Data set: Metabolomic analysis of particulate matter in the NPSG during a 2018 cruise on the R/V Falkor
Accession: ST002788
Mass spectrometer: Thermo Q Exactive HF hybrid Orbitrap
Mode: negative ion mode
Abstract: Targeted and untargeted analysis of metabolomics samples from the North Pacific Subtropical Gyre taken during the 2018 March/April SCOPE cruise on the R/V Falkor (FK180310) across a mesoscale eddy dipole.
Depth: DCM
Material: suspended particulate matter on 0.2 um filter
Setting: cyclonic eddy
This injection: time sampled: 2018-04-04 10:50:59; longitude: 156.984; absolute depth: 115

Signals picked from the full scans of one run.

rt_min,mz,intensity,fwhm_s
10.47,109.040,7.6e5,5
10.53,94.979,5.5e6,178
10.53,96.969,1.2e6,58
10.55,60.983,1.1e6,11
10.61,351.041,8.0e5,33
10.67,74.993,6.2e6,204
10.70,60.983,9.5e5,6
10.70,173.045,7.6e5,121
10.72,76.990,1.0e6,204
10.78,60.983,1.1e6,14
10.79,146.045,1.5e6,13
10.93,106.040,6.0e6,4
10.93,107.035,2.0e6,5
10.93,132.056,1.1e6,12
10.94,109.040,1.4e6,5
10.94,83.024,1.2e6,5
10.94,145.051,1.0e6,5
10.94,91.029,9.2e5,5
10.97,353.150,2.3e6,13
11.03,60.983,1.1e6,5
11.13,248.973,3.3e7,446
11.13,180.958,1.2e6,6
11.16,60.983,9.7e5,9
11.16,75.993,9.0e5,204
11.17,132.983,1.3e6,48
11.20,107.035,1.7e6,8
11.20,83.024,1.6e6,4
11.20,145.051,8.3e5,8
11.31,100.984,1.3e6,4
11.31,140.965,1.0e6,4
11.43,60.983,1.2e6,14
11.52,121.043,2.9e6,14
11.52,117.018,1.1e6,23
11.52,337.906,7.8e5,177
11.55,213.078,9.5e5,214
11.70,106.040,5.5e6,8
11.70,107.035,2.0e6,11
11.70,145.051,1.0e6,5
11.70,91.029,7.9e5,19
11.72,147.029,2.0e6,72
11.72,109.040,1.4e6,9
11.73,132.056,1.2e6,13
11.78,90.970,3.0e6,173
11.79,60.983,1.0e6,20
11.81,61.001,8.7e5,13
11.98,60.983,1.1e6,7
12.08,107.035,2.4e6,7
12.08,83.024,1.2e6,7
12.08,109.040,1.2e6,7
12.08,145.051,8.9e5,6
12.13,106.040,6.6e6,7
12.13,132.056,1.4e6,7
12.13,91.029,8.6e5,7
12.13,131.035,7.4e5,8
12.13,130.040,6.9e5,6
12.14,100.985,3.1e6,4
12.14,80.011,1.8e6,4
12.14,140.965,1.0e6,4
12.27,60.983,1.2e6,19
12.30,103.003,8.9e5,79
12.43,65.013,8.2e5,5
12.45,60.982,7.0e5,7
12.48,107.035,2.3e6,7
12.48,109.040,1.7e6,9
12.48,60.983,1.1e6,10
12.48,145.051,1.0e6,6
12.52,100.984,3.1e6,4
12.52,180.958,1.9e6,4
12.52,140.965,1.8e6,4
12.52,80.011,1.6e6,4
12.52,156.942,8.0e5,4
12.59,60.983,1.1e6,13
12.68,96.959,1.2e6,6
12.69,106.040,5.4e6,5
12.69,107.035,1.9e6,5
12.69,132.056,1.1e6,5
12.69,145.051,8.1e5,5
12.69,91.029,7.8e5,5
12.75,100.985,1.6e6,4
12.75,80.011,9.8e5,4
12.79,60.983,1.0e6,4
12.80,96.959,2.3e6,8
12.83,162.959,1.2e7,3
12.83,228.932,1.0e7,4
12.83,100.984,4.7e6,4
12.83,80.011,2.4e6,4
12.83,180.958,2.3e6,7
12.83,246.930,1.6e6,7
12.83,140.965,1.5e6,9
12.83,184.967,1.1e6,4
12.83,60.983,1.0e6,5
12.83,312.902,8.8e5,6
12.83,144.975,8.8e5,3
12.83,156.942,8.6e5,6
12.94,122.967,1.5e6,3
12.94,180.957,1.3e6,3
12.99,61.001,9.9e5,30
13.00,171.991,1.0e6,5
13.03,60.992,5.9e8,714
13.03,137.940,8.2e5,11
13.05,106.040,6.1e6,7
13.05,107.035,2.5e6,5
13.05,131.035,8.8e5,5
13.05,145.051,7.9e5,5
13.05,91.029,7.7e5,5
13.08,96.714,1.2e6,5
13.08,218.894,9.2e5,48
13.08,140.976,8.8e5,17
13.08,61.115,7.1e5,33
13.12,60.983,9.9e5,9
13.15,95.951,1.1e6,14
13.17,216.909,4.6e7,4
13.17,118.941,1.4e7,4
13.17,336.859,6.6e6,4
13.17,314.877,6.0e6,4
13.17,218.905,4.0e6,4
13.17,434.814,2.1e6,8
13.17,412.845,1.2e6,4
13.18,176.916,2.9e6,28
13.18,97.009,1.3e6,12
13.18,195.931,7.1e5,31
13.20,96.908,1.9e6,6
13.20,60.967,8.8e5,6
13.21,98.963,1.2e7,30
13.21,412.832,1.9e6,23
13.21,107.035,1.9e6,6
13.21,620.851,9.2e5,13
13.21,407.889,8.2e5,16
13.23,96.959,1.5e9,30
13.23,194.927,2.2e8,30
13.23,98.955,6.8e7,30
13.23,314.865,2.1e7,32
13.23,196.923,2.0e7,30
13.23,97.958,1.1e7,30
13.23,330.842,5.3e6,33
13.23,292.895,4.4e6,19
13.23,390.863,1.0e6,21
13.23,510.799,8.7e5,13
13.24,79.956,7.9e6,25
13.24,196.931,3.7e6,29
13.24,97.205,1.7e6,22
13.24,96.714,1.6e6,13
13.24,505.856,1.0e6,20
13.24,332.838,9.5e5,21
13.24,318.857,7.1e5,25
13.26,106.040,5.5e6,4
13.26,83.024,2.0e6,4
13.26,109.040,1.7e6,7
13.26,176.997,1.7e6,5
13.27,97.963,2.4e6,29
13.27,81.952,7.1e5,23
13.29,195.926,3.5e6,30
13.29,532.769,7.9e5,21
13.32,96.977,1.9e6,31
13.38,174.937,1.2e6,36
13.42,98.966,7.1e5,66
13.45,97.010,7.3e5,8
13.47,118.941,4.1e6,21
13.47,336.859,1.3e6,4
13.47,232.874,1.2e6,51
13.48,96.714,1.1e6,6
13.48,61.996,8.6e5,712
13.54,145.051,9.0e5,5
13.56,106.040,4.6e6,8
13.56,107.035,2.2e6,7
13.57,61.001,1.0e6,12
13.60,216.897,4.9e6,51
13.65,106.040,5.0e6,4
13.65,107.035,2.7e6,4
13.65,152.917,1.8e6,47
13.70,136.939,6.4e6,61
13.73,138.937,9.0e5,40
13.77,60.983,1.1e6,34
13.79,90.970,1.5e6,16
13.80,118.941,1.7e7,4
13.80,216.909,1.1e7,4
13.80,176.932,1.2e6,4
13.80,100.985,1.1e6,4
13.80,120.937,9.1e5,7
13.80,238.879,8.8e5,4
13.80,218.905,8.3e5,4
13.83,60.967,8.3e5,24
13.83,61.017,6.9e5,6
13.88,90.970,1.9e6,6
13.88,61.001,1.2e6,86
13.97,106.040,8.2e6,6
13.97,107.035,3.2e6,6
13.97,83.024,2.5e6,8
13.97,109.040,2.3e6,8
13.97,132.056,1.7e6,8
13.97,145.051,1.3e6,5
13.97,68.013,1.2e6,4
13.97,91.029,1.1e6,8
13.97,82.029,8.3e5,8
13.97,148.051,8.1e5,5
13.97,65.013,7.7e5,5
13.97,92.024,7.5e5,5
13.97,131.035,7.2e5,5
13.97,136.051,7.1e5,6
13.97,66.009,7.0e5,3
14.03,118.941,8.3e6,4
14.03,100.985,8.2e5,5
14.03,140.965,7.2e5,4
14.20,60.983,8.8e5,3
14.46,107.035,2.3e6,15
14.46,60.983,1.0e6,16
14.60,68.013,8.8e5,4
14.63,60.983,1.0e6,16
14.63,61.001,9.1e5,5
14.77,94.979,2.1e6,21
14.83,60.983,1.1e6,7
14.89,94.979,2.0e6,30
14.91,107.035,2.6e6,12
14.91,109.040,2.3e6,16
14.91,91.029,1.1e6,21
14.91,145.051,1.0e6,12
14.91,65.013,9.2e5,4
14.91,92.024,8.0e5,4
14.91,136.051,7.6e5,12
14.91,148.051,7.1e5,13
14.91,122.035,7.1e5,4
15.02,100.984,3.3e6,4
15.02,118.941,1.5e6,4
15.02,80.011,1.4e6,5
15.02,140.965,1.3e6,4
15.03,60.983,1.1e6,15
15.08,132.983,8.9e5,75
15.20,60.983,9.1e5,5
15.23,131.035,7.3e5,8
15.31,60.983,1.1e6,8
15.42,60.983,9.7e5,11
15.57,118.941,1.4e6,4
15.57,180.957,1.1e6,7
15.62,76.990,8.1e5,379
15.74,60.983,9.1e5,6
15.75,94.979,2.1e6,33
15.78,107.035,1.7e6,7
15.82,132.983,1.1e6,84
15.85,156.012,2.3e6,714
15.86,116.927,7.7e5,37
15.89,94.979,1.7e6,5
15.98,100.984,1.0e6,4
16.09,60.983,1.0e6,27
16.11,83.024,1.8e6,14
16.11,145.051,1.1e6,5
16.11,131.035,7.6e5,5
16.11,68.013,7.1e5,9
16.11,148.051,7.0e5,8
16.14,96.959,2.3e6,21
16.26,94.979,1.8e6,22
16.29,60.983,1.1e6,10
16.37,60.967,6.9e5,17
16.41,60.983,1.1e6,8
16.46,94.979,1.8e6,11
16.46,109.040,1.7e6,8
16.53,60.983,1.1e6,9
16.55,107.035,2.5e6,32
16.55,82.029,7.9e5,23
16.55,92.024,7.2e5,16
16.56,106.040,6.8e6,26
16.56,145.051,1.1e6,24
16.58,136.051,6.9e5,24
16.63,66.009,7.3e5,7
16.64,60.983,1.0e6,11
16.67,83.024,2.3e6,16
16.67,68.013,9.4e5,23
16.75,65.013,7.7e5,16
16.84,60.983,9.9e5,15
16.87,94.979,1.8e6,9
16.93,60.967,7.4e5,6
17.01,94.979,1.8e6,24
17.13,60.983,1.1e6,11
17.16,83.024,1.9e6,5
17.16,145.051,8.7e5,13
17.16,68.013,8.2e5,4
17.21,61.001,1.1e6,106
17.21,60.982,6.9e5,5
17.42,94.979,1.7e6,14
17.50,60.983,1.0e6,10
17.54,131.035,7.7e5,4
17.54,122.035,7.3e5,7
17.62,74.993,5.1e6,383
17.62,120.056,7.1e5,4
17.62,118.040,7.1e5,5
17.67,65.013,8.6e5,6
17.70,75.993,7.2e5,377
17.81,94.979,1.7e6,17
17.84,132.983,8.5e5,6
17.91,60.983,9.2e5,13
18.00,60.983,1.1e6,15
18.03,60.982,8.3e5,6
18.16,60.967,7.7e5,4
18.19,61.001,1.0e6,7
18.22,61.001,1.1e6,42
18.27,100.984,4.0e6,4
18.27,180.957,1.8e6,4
18.27,140.965,1.8e6,4
18.27,80.011,1.7e6,4
18.27,156.942,1.0e6,4
18.33,60.983,1.1e6,18
18.42,109.040,3.7e6,11
18.42,83.024,3.1e6,10
18.42,145.051,1.6e6,8
18.42,68.013,1.5e6,10
18.42,148.051,1.2e6,11
18.42,122.035,1.2e6,11
18.42,136.051,1.1e6,11
18.42,65.013,1.1e6,17
18.42,92.024,9.9e5,13
18.42,107.024,8.3e5,7
18.42,66.009,7.6e5,18
18.51,94.979,1.7e6,58
18.51,132.983,9.2e5,93
18.56,106.040,8.9e6,6
18.56,107.035,3.2e6,6
18.56,132.056,2.0e6,6
18.56,145.051,1.4e6,6
18.56,91.029,1.4e6,6
18.56,131.035,9.0e5,5
18.56,134.035,8.7e5,5
18.56,163.062,8.3e5,8
18.56,130.040,7.7e5,5
18.56,120.056,7.2e5,7
18.56,121.051,7.1e5,7
18.56,105.045,6.9e5,6
18.65,60.983,1.0e6,9
18.65,60.870,7.0e5,7
18.73,61.001,7.9e5,7
18.74,60.983,1.0e6,4
18.74,131.035,7.8e5,6
18.76,107.035,3.1e6,6
18.76,109.040,2.8e6,9
18.76,145.051,1.3e6,17
18.76,148.051,9.7e5,10
18.76,122.035,9.3e5,6
18.76,134.035,8.2e5,9
18.82,90.970,3.7e6,374
18.87,60.983,1.1e6,19
18.97,109.040,2.7e6,6
18.97,83.024,2.2e6,7
18.97,122.035,9.3e5,4
18.97,82.029,7.5e5,7
18.97,130.040,7.0e5,8
19.05,122.967,2.8e6,5
19.05,100.984,2.7e6,4
19.05,180.957,1.7e6,4
19.05,140.965,1.3e6,5
19.05,246.930,1.2e6,5
19.05,80.011,1.1e6,4
19.24,60.983,1.1e6,12
19.34,60.967,7.7e5,12
19.43,135.944,9.0e5,36
19.50,106.040,7.1e6,40
19.50,107.035,2.7e6,33
19.50,145.051,1.2e6,16
19.50,148.051,9.7e5,13
19.50,122.035,8.8e5,9
19.50,130.040,7.0e5,12
19.56,136.051,7.9e5,15
19.59,60.983,1.2e6,7
19.63,60.967,7.5e5,6
19.68,60.983,9.9e5,9
19.83,60.983,1.1e6,14
19.99,94.979,1.4e6,10
20.05,60.967,7.3e5,6
20.06,94.979,1.4e6,88
20.13,156.942,1.2e6,34
20.14,140.965,1.9e6,30
20.21,180.957,3.0e6,37
20.23,60.983,1.2e6,16
20.24,222.915,1.1e6,29
20.29,328.880,8.3e5,57
20.31,246.930,2.9e6,45
20.31,286.923,1.1e6,47
20.35,283.906,1.0e6,61
20.35,61.017,7.9e5,24
20.37,106.040,7.2e6,25
20.37,107.035,3.1e6,17
20.37,145.051,1.3e6,11
20.37,136.051,9.0e5,12
20.37,262.908,8.5e5,44
20.37,131.035,7.7e5,20
20.38,312.902,1.4e6,44
20.38,352.895,1.4e6,49
20.40,418.867,1.2e6,62
20.40,60.983,1.1e6,8
20.40,250.921,1.1e6,48
20.47,122.035,1.0e6,6
20.47,60.967,9.8e5,5
20.47,66.009,8.8e5,11
20.58,140.965,8.7e5,32
20.59,60.983,1.0e6,18
20.59,291.896,7.6e5,48
20.62,106.040,6.0e6,14
20.62,61.001,9.0e5,6
20.68,65.013,1.2e6,15
20.68,82.029,8.8e5,14
20.70,389.872,2.2e6,52
20.70,303.903,2.1e6,60
20.70,61.001,1.2e6,90
